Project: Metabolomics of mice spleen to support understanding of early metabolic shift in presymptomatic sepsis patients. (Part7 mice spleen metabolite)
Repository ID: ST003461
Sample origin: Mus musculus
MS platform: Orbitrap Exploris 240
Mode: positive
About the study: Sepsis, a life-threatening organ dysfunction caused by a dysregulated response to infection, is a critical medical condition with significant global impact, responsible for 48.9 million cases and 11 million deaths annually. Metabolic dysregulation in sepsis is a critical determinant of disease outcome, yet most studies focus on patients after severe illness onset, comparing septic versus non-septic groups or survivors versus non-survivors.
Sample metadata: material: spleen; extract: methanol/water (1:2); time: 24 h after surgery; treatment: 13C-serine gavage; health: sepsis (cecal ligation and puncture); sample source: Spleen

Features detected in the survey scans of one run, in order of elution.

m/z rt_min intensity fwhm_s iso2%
148.004 1.12 1.2e6 3 -
170.092 1.12 9.3e5 2 -
201.934 1.12 4.5e5 3 -
309.166 1.12 4.3e5 3 -
86.096 1.13 1.6e6 2 -
116.034 1.13 1.4e6 3 -
108.011 1.13 1.2e6 3 -
87.055 1.13 1.1e6 3 -
163.978 1.13 9.4e5 3 -
74.024 1.13 7.0e5 3 -
95.060 1.13 3.9e5 4 -
157.074 1.13 3.9e5 3 -
429.970 1.13 3.1e5 2 -
127.021 1.13 2.9e5 3 -
262.140 1.14 2.9e6 3 -
275.171 1.14 2.7e6 4 -
113.000 1.14 2.4e6 3 -
222.029 1.14 2.3e6 4 -
88.039 1.14 2.2e6 3 -
206.055 1.14 9.4e5 3 -
125.000 1.14 7.9e5 3 -
193.082 1.14 7.3e5 3 -
196.968 1.14 6.0e5 3 -
86.096 1.15 1.9e6 3 -
216.063 1.15 1.7e6 3 -
198.053 1.15 4.4e5 3 -
401.216 1.15 3.7e5 3 -
283.998 1.15 2.8e5 3 -
248.160 1.16 1.9e6 5 -
220.093 1.16 1.9e6 3 -
272.089 1.16 8.1e5 3 -
203.066 1.16 3.8e5 3 -
189.980 1.16 3.8e5 3 -
91.058 1.16 3.3e5 2 -
262.151 1.17 1.6e6 3 -
163.071 1.17 1.2e6 3 -
102.055 1.17 6.4e5 2 -
170.058 1.17 5.8e5 2 -
258.144 1.17 3.3e5 5 -
190.082 1.17 2.7e5 3 -
257.124 1.18 2.1e6 3 -
250.122 1.18 1.8e6 3 -
101.071 1.18 4.6e5 3 -
326.108 1.18 4.5e5 3 -
289.162 1.18 4.5e5 3 -
209.103 1.18 4.0e5 2 -
248.088 1.18 4.0e5 5 -
86.096 1.18 3.4e5 5 -
120.102 1.19 2.7e6 3 -
116.071 1.19 1.8e6 2 -
358.185 1.19 1.3e6 2 -
203.223 1.19 1.3e6 4 -
159.076 1.19 6.3e5 3 -
84.044 1.21 2.2e6 4 -
158.092 1.21 2.0e6 3 -
176.116 1.21 1.7e6 3 -
221.077 1.21 1.4e6 4 -
247.058 1.21 8.5e5 3 -
204.098 1.21 6.5e5 3 -
157.108 1.21 5.9e5 3 -
76.076 1.21 4.4e5 3 -
173.056 1.21 3.5e5 4 -
157.170 1.22 2.8e6 3 -
102.055 1.22 2.8e6 3 -
296.066 1.22 2.7e6 3 9
515.213 1.22 1.6e6 3 -
280.092 1.22 1.6e6 3 -
191.066 1.22 1.2e6 3 -
198.124 1.22 1.0e6 3 -
247.985 1.22 7.0e5 3 -
284.135 1.22 6.8e5 3 -
124.087 1.22 5.4e5 3 -
533.258 1.22 4.2e5 3 -
153.092 1.22 4.0e5 3 -
271.104 1.22 3.2e5 3 -
166.114 1.22 3.1e5 3 -
198.097 1.23 1.3e6 5 -
149.064 1.23 1.3e6 3 -
332.193 1.23 8.0e5 3 -
349.033 1.23 3.7e5 3 -
207.098 1.24 2.4e6 3 -
234.108 1.24 1.6e6 3 -
104.071 1.24 1.4e6 3 -
160.097 1.24 6.9e5 2 -
189.087 1.24 3.2e5 3 -
290.146 1.25 6.7e5 3 -
161.128 1.26 2.4e6 3 -
144.102 1.26 1.4e6 3 -
249.072 1.26 1.0e6 3 -
122.027 1.26 6.1e5 3 -
84.081 1.26 2.7e5 5 -
202.078 1.27 1.7e6 11 -
289.162 1.27 1.3e6 3 -
203.053 1.27 1.0e6 4 -
180.087 1.27 9.0e5 6 -
205.082 1.27 8.8e5 3 -
207.207 1.27 7.1e5 3 -
219.027 1.27 6.2e5 4 -
285.119 1.27 5.6e5 4 -
243.183 1.27 4.9e5 3 -
244.093 1.27 4.6e5 3 -
203.086 1.27 4.1e5 11 -
235.165 1.28 8.4e5 3 -
85.028 1.28 4.3e5 5 -
145.050 1.28 4.0e5 5 -
217.082 1.29 6.3e5 3 -
176.103 1.29 4.4e5 2 -
233.063 1.29 4.1e5 4 -
189.087 1.29 3.9e5 3 -
249.037 1.29 3.0e5 4 -
220.081 1.29 2.8e5 3 -
363.235 1.31 7.8e5 2 -
166.053 1.31 5.9e5 3 -
244.165 1.31 4.1e5 3 -
210.097 1.31 3.5e5 4 -
241.129 1.31 3.4e5 3 -
204.098 1.32 1.1e6 3 -
118.061 1.32 8.3e5 3 -
262.103 1.32 8.0e5 5 -
186.087 1.32 7.1e5 3 -
173.042 1.32 6.7e5 3 -
187.071 1.32 6.7e5 3 -
318.202 1.32 4.2e5 3 -
247.153 1.32 3.8e5 3 -
168.087 1.32 3.0e5 3 -
204.087 1.33 2.4e6 3 -
198.089 1.33 1.2e6 3 -
244.079 1.33 1.1e6 3 -
186.076 1.33 1.0e6 3 -
260.053 1.33 9.0e5 3 9
147.076 1.34 2.7e6 3 -
113.000 1.34 2.2e6 2 -
187.037 1.34 2.1e6 3 -
184.073 1.34 1.8e6 5 -
90.055 1.34 1.5e6 2 -
201.087 1.34 1.2e6 3 -
222.097 1.34 1.0e6 3 -
235.092 1.34 9.7e5 3 -
159.076 1.34 8.3e5 3 -
240.096 1.34 5.8e5 3 -
256.069 1.34 5.2e5 3 -
138.055 1.34 4.7e5 3 -
168.066 1.34 4.0e5 3 -
126.055 1.34 3.3e5 3 -
370.074 1.35 6.6e5 3 -
264.119 1.35 2.9e5 3 -
319.197 1.35 2.8e5 3 -
276.167 1.36 2.8e6 3 -
87.044 1.36 2.1e6 2 -
86.060 1.36 1.1e6 3 -
110.071 1.36 9.1e5 3 -
290.146 1.37 1.1e6 3 -
89.964 1.37 5.6e5 19 -
192.979 1.37 4.1e5 3 -
115.037 1.37 3.2e5 3 -
69.137 1.38 1.0e6 3 -
172.166 1.38 8.6e5 3 -
111.148 1.38 4.8e5 3 -
173.092 1.38 4.0e5 3 -
275.135 1.39 1.9e6 4 -
102.091 1.39 1.4e6 3 -
69.045 1.39 1.3e6 3 -
332.274 1.39 1.1e6 3 -
191.102 1.39 1.1e6 3 -
85.028 1.39 9.5e5 3 -
163.110 1.39 8.3e5 3 -
257.124 1.39 4.6e5 3 -
88.076 1.39 4.0e5 5 -
120.065 1.39 2.8e5 4 -
188.176 1.40 1.7e6 3 -
117.959 1.40 1.4e6 28 -
245.077 1.40 1.2e6 3 -
263.087 1.40 1.1e6 3 -
247.042 1.42 7.3e5 3 -
289.187 1.43 3.0e6 3 -
177.087 1.43 1.2e6 3 -
237.054 1.43 5.2e5 2 -
263.016 1.43 3.9e5 4 -
114.091 1.43 3.7e5 14 -
76.076 1.43 3.5e5 3 -
224.076 1.43 3.3e5 3 -
390.210 1.43 3.2e5 2 -
391.182 1.44 1.1e6 3 -
347.192 1.44 4.0e5 3 -
230.114 1.44 3.9e5 4 -
205.082 1.45 2.0e6 3 -
278.128 1.45 1.3e6 3 -
221.113 1.45 1.1e6 3 -
382.182 1.45 6.4e5 2 -
337.161 1.46 1.5e6 3 -
215.995 1.46 8.4e5 3 -
222.097 1.46 7.8e5 5 -
116.076 1.46 6.6e5 3 -
162.076 1.46 6.4e5 3 -
116.075 1.46 6.1e5 3 -
244.079 1.46 5.5e5 6 -
183.074 1.46 4.5e5 3 -
118.075 1.46 4.4e5 3 -
231.134 1.46 3.4e5 2 -
276.155 1.46 3.3e5 3 -
